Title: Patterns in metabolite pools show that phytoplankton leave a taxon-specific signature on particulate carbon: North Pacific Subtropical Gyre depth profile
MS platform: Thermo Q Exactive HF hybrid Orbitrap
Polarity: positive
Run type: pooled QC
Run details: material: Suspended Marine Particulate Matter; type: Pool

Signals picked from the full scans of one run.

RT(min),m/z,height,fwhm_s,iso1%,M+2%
6.31,94.546,2.6e5,16,-,-
6.34,141.047,2.8e5,1,-,-
6.35,131.035,5.8e4,5,-,-
6.35,216.160,1.1e5,3,-,-
6.35,199.030,7.8e4,218,-,-
6.36,188.564,1.9e5,39,-,-
6.36,209.077,8.5e4,53,-,-
6.36,216.096,7.1e4,16,-,-
6.37,198.149,1.3e5,2,-,-
6.37,624.360,8.8e4,9,31,-
6.37,296.141,8.6e4,3,-,-
6.38,127.039,7.2e5,1,-,-
6.38,141.047,5.7e5,1,-,-
6.38,95.050,5.4e5,18,-,-
6.38,111.044,1.2e5,3,-,-
6.38,126.055,1.2e5,1,-,-
6.38,104.071,1.2e5,2,-,-
6.38,145.050,9.6e4,4,-,-
6.38,115.039,9.6e4,2,-,-
6.38,99.045,8.9e4,2,-,-
6.38,96.045,7.6e4,2,-,-
6.38,110.060,7.0e4,3,-,-
6.38,128.071,6.9e4,1,-,-
6.38,180.160,6.5e4,12,-,-
6.38,213.018,6.5e4,3,-,-
6.38,132.102,6.0e4,2,-,-
6.38,218.157,1.9e5,42,13,-
6.38,231.116,1.1e5,2,-,-
6.39,274.090,5.8e4,13,-,-
6.40,622.344,5.6e4,8,39,-
6.40,536.307,5.5e4,8,-,-
6.41,127.039,6.8e5,1,-,-
6.41,141.047,6.4e5,1,-,-
6.42,95.050,4.7e5,4,-,-
6.42,90.009,4.6e4,4,-,-
6.43,156.991,5.9e5,13,-,-
6.45,505.770,6.4e4,3,-,-
6.46,131.035,7.5e4,4,-,-
6.46,132.035,1.2e5,10,-,-
6.46,112.520,5.9e4,2,-,-
6.46,195.050,5.5e4,17,-,-
6.47,112.018,7.3e5,9,-,-
6.47,224.012,5.7e5,9,-,-
6.47,132.531,5.6e5,11,-,-
6.47,190.983,3.5e5,6,-,-
6.47,536.823,2.9e5,7,20,-
6.47,184.986,1.7e5,9,-,-
6.47,111.522,1.5e5,6,-,-
6.47,141.984,1.4e5,8,-,-
6.47,226.012,1.4e5,6,-,-
6.47,215.983,1.1e5,9,-,-
6.47,133.530,9.9e4,8,-,-
6.47,183.010,9.8e4,7,-,-
6.47,113.017,9.7e4,11,-,-
6.47,186.981,8.8e4,6,-,-
6.47,111.520,8.4e4,7,-,-
6.47,90.507,8.4e4,8,-,-
6.47,345.861,7.5e4,3,-,-
6.47,195.550,6.8e4,19,-,-
6.47,115.964,5.7e4,6,-,-
6.47,228.008,5.6e4,4,-,-
6.47,133.033,5.5e4,5,-,-
6.47,534.828,4.9e4,6,-,-
6.47,494.812,4.8e4,3,-,-
6.47,135.048,4.8e4,4,-,-
6.47,303.884,5.6e5,4,4,-
6.47,139.988,4.4e5,8,-,-
6.47,184.170,3.2e5,3,12,-
6.47,181.015,3.0e5,6,-,-
6.47,275.889,2.4e5,4,-,-
6.47,287.397,1.9e5,4,-,-
6.47,198.017,1.8e5,9,-,-
6.47,137.988,1.6e5,13,-,-
6.47,197.020,1.4e5,12,-,-
6.47,168.484,1.1e5,5,-,-
6.47,490.818,1.0e5,5,-,-
6.47,211.004,9.5e4,15,-,-
6.47,200.013,8.4e4,6,-,-
6.47,170.981,6.3e4,15,-,-
6.47,180.022,6.2e4,12,-,-
6.47,207.018,5.6e4,8,-,-
6.47,495.797,5.2e4,6,-,-
6.47,520.220,4.6e4,2,-,-
6.47,172.996,4.6e4,13,-,-
6.48,508.829,2.9e5,5,19,-
6.48,270.910,1.3e5,4,-,-
6.48,228.933,1.2e5,4,-,-
6.48,531.845,1.1e5,5,21,-
6.48,169.998,7.3e4,14,-,-
6.48,266.884,5.8e4,4,-,-
6.48,328.915,5.6e4,5,-,-
6.48,506.833,5.4e4,4,-,-
6.48,301.889,5.3e4,5,-,-
6.48,467.802,5.2e4,3,-,-
6.48,340.916,5.0e4,6,-,-
6.48,211.988,4.7e4,26,-,-
6.49,170.469,4.8e5,6,-,-
6.49,95.050,3.3e5,1,-,-
6.49,215.090,1.0e5,70,-,-
6.49,302.886,7.2e4,3,-,-
